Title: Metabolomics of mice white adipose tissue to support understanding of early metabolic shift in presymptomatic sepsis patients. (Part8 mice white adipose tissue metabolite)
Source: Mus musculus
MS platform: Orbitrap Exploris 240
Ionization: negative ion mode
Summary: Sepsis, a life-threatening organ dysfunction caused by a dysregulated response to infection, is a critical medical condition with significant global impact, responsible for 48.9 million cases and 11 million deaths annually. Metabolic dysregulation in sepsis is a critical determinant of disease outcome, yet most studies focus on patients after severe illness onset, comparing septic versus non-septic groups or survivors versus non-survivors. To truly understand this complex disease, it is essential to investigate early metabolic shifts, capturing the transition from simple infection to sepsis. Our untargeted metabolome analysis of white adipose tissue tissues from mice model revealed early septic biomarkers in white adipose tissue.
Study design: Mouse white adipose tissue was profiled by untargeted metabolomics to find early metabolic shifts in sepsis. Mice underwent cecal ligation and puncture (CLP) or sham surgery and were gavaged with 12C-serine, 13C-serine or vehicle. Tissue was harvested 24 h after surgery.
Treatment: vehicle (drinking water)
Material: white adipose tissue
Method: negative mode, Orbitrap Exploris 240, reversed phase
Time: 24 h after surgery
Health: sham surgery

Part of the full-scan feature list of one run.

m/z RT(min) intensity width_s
272.958 2.62 5.2e4 5
262.929 2.63 1.1e5 5
254.897 2.63 5.2e4 4
228.968 2.63 3.3e4 4
288.877 2.63 3.1e4 5
212.882 2.64 3.1e4 9
102.934 2.65 7.6e4 11
133.907 2.69 1.2e5 27
293.885 2.69 1.2e5 109
85.947 2.69 7.8e4 31
171.879 2.69 5.6e4 109
500.785 2.69 4.2e4 109
163.897 2.69 4.1e4 4
130.936 2.69 3.9e4 4
217.871 2.69 3.7e4 14
248.904 2.73 8.7e4 111
242.887 2.75 6.8e4 111
102.934 2.75 6.8e4 5
173.876 2.75 3.7e4 74
265.890 2.83 9.9e4 92
126.874 2.83 4.1e4 111
102.933 2.85 7.8e4 5
283.856 2.87 7.1e4 71
119.908 2.88 5.5e4 7
203.844 2.88 4.4e4 38
117.936 2.93 3.9e4 129
223.902 2.97 1.3e5 112
303.913 2.97 8.3e4 109
145.881 2.97 6.5e4 60
238.875 2.98 1.4e5 109
173.926 2.98 1.0e5 53
210.879 2.98 6.3e4 52
216.870 2.98 4.0e4 68
191.867 3.03 3.8e4 71
208.934 3.03 3.0e4 19
228.897 3.03 2.8e4 83
102.934 3.07 8.0e4 30
498.785 3.12 7.1e4 89
461.795 3.13 4.1e4 97
657.717 3.14 3.4e4 89
